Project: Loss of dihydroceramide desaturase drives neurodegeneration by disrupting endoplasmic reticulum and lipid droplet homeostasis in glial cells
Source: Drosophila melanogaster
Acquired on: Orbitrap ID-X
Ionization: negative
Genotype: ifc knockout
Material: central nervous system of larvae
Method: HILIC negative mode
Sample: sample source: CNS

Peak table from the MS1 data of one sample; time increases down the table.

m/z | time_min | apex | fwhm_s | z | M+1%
147.030 | 12.94 | 1.7e3 | 13 | - | -
78.959 | 12.97 | 4.5e3 | 10 | - | -
137.035 | 12.97 | 3.8e3 | 8 | - | -
127.051 | 12.97 | 3.3e3 | 19 | - | -
141.030 | 12.97 | 3.0e3 | 10 | - | -
127.897 | 12.97 | 2.1e3 | 21 | - | -
127.015 | 12.97 | 1.9e3 | 10 | - | -
160.025 | 13.01 | 2.0e3 | 15 | - | -
93.019 | 13.04 | 5.6e3 | 31 | - | -
74.994 | 13.04 | 4.3e3 | 21 | - | -
124.040 | 13.04 | 4.0e3 | 19 | - | -
111.056 | 13.04 | 3.5e3 | 29 | - | -
176.961 | 13.04 | 3.0e3 | 40 | - | -
98.967 | 13.04 | 2.9e3 | 15 | - | -
162.031 | 13.04 | 2.8e3 | 15 | - | -
127.015 | 13.07 | 2.1e3 | 15 | - | -
67.030 | 13.07 | 2.0e3 | 12 | - | -
98.025 | 13.10 | 2.3e4 | 8 | - | -
88.039 | 13.10 | 9.1e3 | 13 | - | -
142.051 | 13.10 | 5.1e3 | 25 | - | -
118.041 | 13.10 | 3.1e3 | 13 | - | -
107.050 | 13.10 | 2.6e3 | 19 | - | -
158.082 | 13.10 | 2.1e3 | 58 | - | -
108.045 | 13.10 | 2.0e3 | 17 | - | -
122.967 | 13.10 | 1.9e3 | 17 | - | -
138.031 | 13.14 | 5.0e3 | 25 | - | -
112.040 | 13.14 | 3.1e3 | 52 | - | -
283.259 | 13.14 | 2.8e3 | 13 | - | -
135.056 | 13.14 | 2.3e3 | 120 | - | -
131.091 | 13.14 | 1.9e3 | 42 | - | -
125.900 | 13.17 | 3.6e3 | 8 | - | -
110.025 | 13.17 | 3.0e3 | 25 | - | -
89.024 | 13.20 | 1.7e4 | 44 | - | -
68.014 | 13.20 | 1.5e4 | 65 | - | -
106.041 | 13.20 | 4.9e3 | 95 | - | -
78.959 | 13.20 | 4.9e3 | 21 | - | -
136.040 | 13.20 | 3.7e3 | 35 | - | -
113.024 | 13.20 | 2.4e3 | 25 | - | -
157.949 | 13.20 | 2.2e3 | 15 | - | -
156.057 | 13.20 | 2.0e3 | 29 | - | -
143.107 | 13.20 | 2.0e3 | 8 | - | -
134.061 | 13.20 | 1.8e3 | 48 | - | -
90.010 | 13.23 | 1.7e4 | 40 | - | -
194.906 | 13.23 | 1.2e4 | 8 | - | -
99.926 | 13.23 | 1.1e4 | 8 | - | -
141.021 | 13.23 | 1.1e4 | 50 | - | -
137.035 | 13.23 | 3.8e3 | 19 | - | -
125.036 | 13.23 | 3.7e3 | 54 | - | -
123.056 | 13.23 | 3.3e3 | 23 | - | -
141.030 | 13.23 | 3.1e3 | 25 | - | -
86.025 | 13.23 | 2.9e3 | 33 | - | -
142.041 | 13.23 | 2.6e3 | 12 | - | -
155.046 | 13.23 | 2.5e3 | 29 | - | -
158.036 | 13.23 | 2.4e3 | 10 | - | -
81.046 | 13.23 | 2.1e3 | 12 | - | -
67.030 | 13.23 | 1.8e3 | 10 | - | -
87.003 | 13.23 | 1.8e3 | 21 | - | -
548.869 | 13.26 | 3.9e3 | 21 | - | -
116.959 | 13.26 | 2.2e3 | 25 | - | -
85.029 | 13.30 | 2.9e3 | 27 | - | -
116.934 | 13.30 | 2.7e3 | 14 | - | -
150.056 | 13.30 | 2.2e3 | 54 | - | -
147.030 | 13.30 | 1.8e3 | 17 | - | -
96.977 | 13.33 | 3.5e3 | 72 | - | -
124.040 | 13.33 | 3.4e3 | 15 | - | -
129.019 | 13.33 | 3.4e3 | 31 | - | -
120.057 | 13.33 | 3.2e3 | 17 | - | -
143.035 | 13.33 | 3.1e3 | 21 | - | -
115.040 | 13.33 | 2.9e3 | 27 | - | -
132.057 | 13.33 | 2.6e3 | 27 | - | -
150.989 | 13.33 | 2.4e3 | 47 | - | -
138.935 | 13.33 | 2.2e3 | 31 | - | -
216.922 | 13.33 | 1.8e3 | 25 | - | -
171.139 | 13.33 | 1.8e3 | 58 | - | -
146.025 | 13.33 | 1.7e3 | 15 | - | -
74.994 | 13.36 | 5.1e3 | 25 | - | -
102.020 | 13.36 | 4.4e3 | 41 | - | -
87.045 | 13.36 | 3.2e3 | 41 | - | -
139.051 | 13.36 | 2.9e3 | 50 | - | -
158.036 | 13.36 | 2.9e3 | 8 | - | -
93.035 | 13.36 | 2.5e3 | 25 | - | -
187.097 | 13.36 | 2.0e3 | 81 | - | -
113.036 | 13.39 | 1.9e4 | 47 | - | -
114.936 | 13.39 | 6.2e3 | 14 | - | -
93.019 | 13.39 | 6.2e3 | 10 | - | -
107.934 | 13.39 | 4.6e3 | 52 | - | -
94.030 | 13.39 | 2.9e3 | 31 | - | -
105.046 | 13.39 | 2.6e3 | 17 | - | -
151.051 | 13.39 | 2.2e3 | 62 | - | -
162.067 | 13.39 | 2.0e3 | 33 | - | -
94.993 | 13.42 | 1.1e4 | 40 | - | -
125.900 | 13.42 | 5.9e3 | 13 | - | -
133.041 | 13.42 | 4.3e3 | 15 | - | -
137.035 | 13.42 | 4.0e3 | 15 | - | -
154.942 | 13.42 | 2.9e3 | 19 | - | -
148.051 | 13.42 | 2.8e3 | 21 | - | -
162.031 | 13.42 | 2.6e3 | 25 | - | -
194.869 | 13.42 | 2.2e3 | 44 | - | -
110.036 | 13.42 | 2.2e3 | 47 | - | -
125.024 | 13.42 | 2.1e3 | 21 | - | -
74.025 | 13.46 | 2.3e4 | 44 | - | -
94.013 | 13.46 | 5.0e3 | 56 | - | -
78.959 | 13.46 | 4.0e3 | 10 | - | -
107.050 | 13.46 | 2.4e3 | 21 | - | -
100.040 | 13.49 | 3.9e3 | 12 | - | -
142.041 | 13.49 | 2.5e3 | 17 | - | -
122.025 | 13.49 | 2.3e3 | 31 | - | -
108.045 | 13.49 | 2.0e3 | 23 | - | -
160.949 | 13.49 | 1.8e3 | 35 | - | -
277.129 | 13.49 | 1.7e3 | 56 | - | -
157.052 | 13.52 | 1.0e4 | 41 | - | -
93.019 | 13.52 | 5.2e3 | 13 | - | -
592.832 | 13.52 | 2.7e3 | 70 | - | -
81.046 | 13.52 | 2.0e3 | 15 | - | -
101.061 | 13.52 | 1.8e3 | 83 | - | -
142.051 | 13.55 | 5.1e3 | 20 | - | -
138.031 | 13.55 | 4.6e3 | 29 | - | -
116.025 | 13.55 | 4.4e3 | 54 | - | -
166.957 | 13.55 | 3.8e3 | 19 | - | -
164.072 | 13.55 | 3.5e3 | 39 | - | -
154.942 | 13.55 | 3.4e3 | 23 | - | -
144.020 | 13.55 | 2.9e3 | 37 | - | -
143.035 | 13.55 | 2.8e3 | 101 | - | -
155.046 | 13.55 | 2.7e3 | 37 | - | -
93.035 | 13.55 | 2.5e3 | 39 | - | -
372.903 | 13.59 | 1.3e4 | 145 | - | -
134.047 | 13.59 | 1.1e4 | 54 | 1 | 7
114.056 | 13.59 | 6.3e3 | 96 | - | -
130.041 | 13.59 | 4.2e3 | 120 | - | -
118.041 | 13.59 | 3.9e3 | 35 | - | -
125.036 | 13.59 | 3.9e3 | 21 | - | -
76.970 | 13.59 | 3.3e3 | 27 | - | -
129.056 | 13.59 | 3.2e3 | 50 | - | -
112.040 | 13.59 | 3.1e3 | 8 | - | -
175.960 | 13.59 | 2.8e3 | 21 | - | -
196.867 | 13.59 | 2.8e3 | 35 | - | -
162.982 | 13.59 | 2.6e3 | 41 | - | -
144.057 | 13.59 | 2.5e3 | 19 | - | -
115.051 | 13.59 | 2.3e3 | 8 | - | -
148.061 | 13.59 | 1.7e3 | 41 | - | -
114.936 | 13.62 | 6.0e3 | 13 | - | -
111.020 | 13.62 | 5.7e3 | 99 | - | -
157.123 | 13.62 | 4.8e3 | 45 | - | -
171.068 | 13.62 | 3.8e3 | 64 | - | -
123.056 | 13.62 | 3.0e3 | 21 | - | -
147.030 | 13.62 | 1.8e3 | 27 | - | -
130.087 | 13.65 | 2.1e4 | 70 | - | -
100.040 | 13.65 | 3.9e3 | 31 | - | -
127.897 | 13.65 | 1.9e3 | 39 | - | -
135.945 | 13.65 | 1.9e3 | 14 | - | -
104.035 | 13.65 | 1.7e3 | 49 | - | -
97.040 | 13.68 | 6.7e3 | 21 | - | -
118.051 | 13.68 | 5.8e3 | 216 | - | -
173.495 | 13.68 | 4.7e3 | 25 | - | -
130.051 | 13.68 | 4.2e3 | 93 | - | -
107.025 | 13.68 | 4.1e3 | 31 | - | -
108.020 | 13.68 | 3.3e3 | 23 | - | -
129.055 | 13.68 | 2.9e3 | 10 | - | -
144.020 | 13.68 | 2.3e3 | 23 | - | -
127.015 | 13.68 | 2.2e3 | 10 | - | -
125.024 | 13.68 | 1.9e3 | 25 | - | -
199.170 | 13.68 | 1.8e3 | 33 | - | -
94.001 | 13.68 | 1.8e3 | 21 | - | -
96.009 | 13.71 | 4.0e3 | 22 | - | -
86.025 | 13.71 | 3.4e3 | 23 | - | -
113.024 | 13.71 | 1.9e3 | 31 | - | -
158.950 | 13.75 | 2.8e3 | 18 | - | -
162.031 | 13.75 | 1.9e3 | 18 | - | -
133.052 | 13.75 | 1.9e3 | 47 | - | -
96.045 | 13.75 | 1.7e3 | 43 | - | -
116.928 | 13.78 | 2.4e4 | 10 | - | -
194.906 | 13.78 | 7.0e3 | 10 | - | -
99.926 | 13.78 | 4.8e3 | 8 | - | -
116.927 | 13.78 | 4.4e3 | 10 | - | -
154.026 | 13.78 | 2.1e3 | 23 | - | -
73.029 | 13.78 | 1.8e3 | 18 | - | -
89.024 | 13.81 | 1.8e4 | 12 | - | -
111.056 | 13.81 | 4.1e3 | 33 | - | -
133.041 | 13.81 | 3.8e3 | 58 | - | -
129.019 | 13.81 | 3.7e3 | 10 | - | -
141.030 | 13.81 | 3.2e3 | 31 | - | -
115.040 | 13.81 | 2.8e3 | 29 | - | -
148.051 | 13.81 | 2.7e3 | 14 | - | -
139.051 | 13.81 | 2.4e3 | 16 | - | -
115.051 | 13.81 | 2.4e3 | 22 | - | -
157.087 | 13.81 | 2.0e3 | 21 | - | -
131.036 | 13.81 | 1.7e3 | 29 | - | -
125.036 | 13.85 | 3.7e3 | 37 | - | -
112.040 | 13.85 | 3.3e3 | 31 | - | -
129.056 | 13.85 | 2.9e3 | 14 | - | -
158.082 | 13.85 | 2.1e3 | 41 | - | -
317.860 | 13.85 | 2.0e3 | 64 | - | -
199.098 | 13.85 | 1.7e3 | 23 | - | -
107.934 | 13.88 | 4.0e3 | 31 | - | -
120.057 | 13.88 | 3.5e3 | 21 | - | -
98.967 | 13.88 | 3.0e3 | 25 | - | -
113.024 | 13.88 | 2.4e3 | 14 | - | -
131.035 | 13.88 | 2.1e3 | 47 | - | -
160.025 | 13.88 | 2.1e3 | 47 | - | -
116.934 | 13.88 | 1.9e3 | 31 | - | -
